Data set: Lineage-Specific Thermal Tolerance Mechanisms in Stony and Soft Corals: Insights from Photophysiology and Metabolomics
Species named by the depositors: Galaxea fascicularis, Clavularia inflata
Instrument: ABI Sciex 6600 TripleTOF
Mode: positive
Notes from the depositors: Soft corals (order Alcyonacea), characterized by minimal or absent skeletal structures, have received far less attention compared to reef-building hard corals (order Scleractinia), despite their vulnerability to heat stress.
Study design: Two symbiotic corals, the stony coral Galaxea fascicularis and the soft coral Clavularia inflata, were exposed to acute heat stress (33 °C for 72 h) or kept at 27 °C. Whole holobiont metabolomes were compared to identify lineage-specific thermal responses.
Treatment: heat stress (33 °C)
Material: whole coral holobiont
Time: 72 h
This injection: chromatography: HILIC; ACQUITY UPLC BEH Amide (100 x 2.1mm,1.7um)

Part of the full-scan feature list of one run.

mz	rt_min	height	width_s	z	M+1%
830.569	1.25	9.8e5	9	-	-
298.274	1.25	9.1e5	7	-	-
131.086	1.25	8.5e5	4	-	-
88.625	1.26	2.9e6	11	-	-
88.956	1.26	1.9e6	5	-	-
508.327	1.26	1.8e6	8	-	-
89.071	1.26	1.2e6	52	-	-
165.102	1.26	1.1e6	58	-	-
889.603	1.26	9.4e5	18	-	-
256.263	1.27	6.5e6	10	-	-
785.615	1.27	2.2e6	28	1	45
563.435	1.27	1.4e6	11	-	-
820.618	1.27	1.1e6	40	-	-
230.248	1.27	1.0e6	7	-	-
206.091	1.27	9.8e5	12	-	-
490.316	1.27	9.0e5	3	-	-
787.464	1.27	8.8e5	9	-	-
146.071	1.27	8.8e5	20	-	-
193.133	1.27	8.0e5	9	-	-
277.180	1.28	3.5e6	6	-	-
758.592	1.28	3.4e6	9	1	51
177.113	1.28	2.2e6	91	-	-
272.258	1.28	1.9e6	6	-	-
756.577	1.28	1.8e6	30	-	-
567.253	1.28	1.3e6	7	-	-
390.358	1.28	1.3e6	8	-	-
215.104	1.28	1.0e6	38	-	-
400.415	1.29	9.5e6	9	1	33
876.613	1.29	1.4e6	44	-	-
190.071	1.29	1.3e6	5	-	-
263.237	1.29	1.2e6	11	-	-
563.229	1.29	1.1e6	6	-	-
564.236	1.29	9.6e5	4	-	-
88.956	1.30	3.7e6	3	-	-
760.608	1.30	2.1e6	17	1	47
585.417	1.30	1.1e6	11	-	-
288.253	1.30	9.5e5	6	-	-
185.092	1.30	8.9e5	5	-	-
398.399	1.30	8.8e5	3	-	-
193.108	1.30	8.2e5	7	-	-
313.274	1.32	6.9e6	15	1	24
782.509	1.32	5.7e6	14	1	45
134.071	1.32	4.0e6	101	-	-
130.086	1.32	4.0e6	5	-	-
139.087	1.32	2.2e6	57	-	-
521.457	1.32	1.7e6	14	-	-
539.289	1.32	1.7e6	15	-	-
587.504	1.32	1.2e6	12	-	-
300.290	1.32	1.0e6	9	-	-
283.227	1.32	9.9e5	10	-	-
734.593	1.33	7.4e6	7	1	53
784.523	1.33	4.6e6	14	1	44
730.562	1.33	2.6e6	8	1	56
586.371	1.33	2.1e6	15	-	-
176.093	1.33	2.0e6	99	-	-
162.077	1.33	1.6e6	99	-	-
523.472	1.33	1.5e6	15	-	-
826.599	1.33	1.3e6	10	-	-
384.383	1.33	1.3e6	9	-	-
184.087	1.33	1.1e6	6	-	-
793.593	1.33	1.0e6	23	-	-
126.077	1.34	6.7e6	4	-	-
732.577	1.34	6.1e6	7	1	54
764.639	1.34	3.1e6	7	1	47
370.368	1.34	2.7e6	7	-	-
89.068	1.34	2.6e6	5	-	-
86.957	1.34	1.9e6	11	-	-
125.090	1.34	1.3e6	50	-	-
515.319	1.34	1.1e6	13	-	-
337.274	1.34	8.9e5	9	-	-
599.407	1.34	8.1e5	7	-	-
796.443	1.34	7.9e5	8	-	-
96.056	1.35	7.6e6	100	-	-
205.090	1.35	7.0e6	17	-	-
799.631	1.35	5.9e6	35	-	-
88.625	1.35	3.7e6	5	-	-
154.123	1.35	3.6e6	81	-	-
151.123	1.35	2.4e6	77	-	-
919.791	1.35	1.4e6	7	1	85
286.310	1.35	1.4e6	5	-	-
905.775	1.35	1.3e6	5	-	-
107.060	1.35	1.3e6	95	-	-
356.352	1.35	1.3e6	7	-	-
117.070	1.35	8.8e5	10	-	-
97.076	1.36	1.1e7	14	-	-
706.561	1.36	2.0e6	13	-	-
891.759	1.36	1.4e6	6	-	-
738.623	1.36	1.3e6	9	-	-
119.060	1.36	1.3e6	86	-	-
704.546	1.36	1.3e6	9	-	-
177.102	1.36	1.0e6	12	-	-
912.719	1.36	1.0e6	4	-	-
846.585	1.37	5.5e6	26	-	-
187.098	1.37	2.1e6	96	-	-
534.400	1.37	1.3e6	9	-	-
185.133	1.37	1.1e6	12	-	-
190.134	1.37	9.1e5	3	-	-
212.093	1.37	8.5e5	7	-	-
710.593	1.38	3.9e6	7	1	45
209.048	1.38	3.1e6	7	-	-
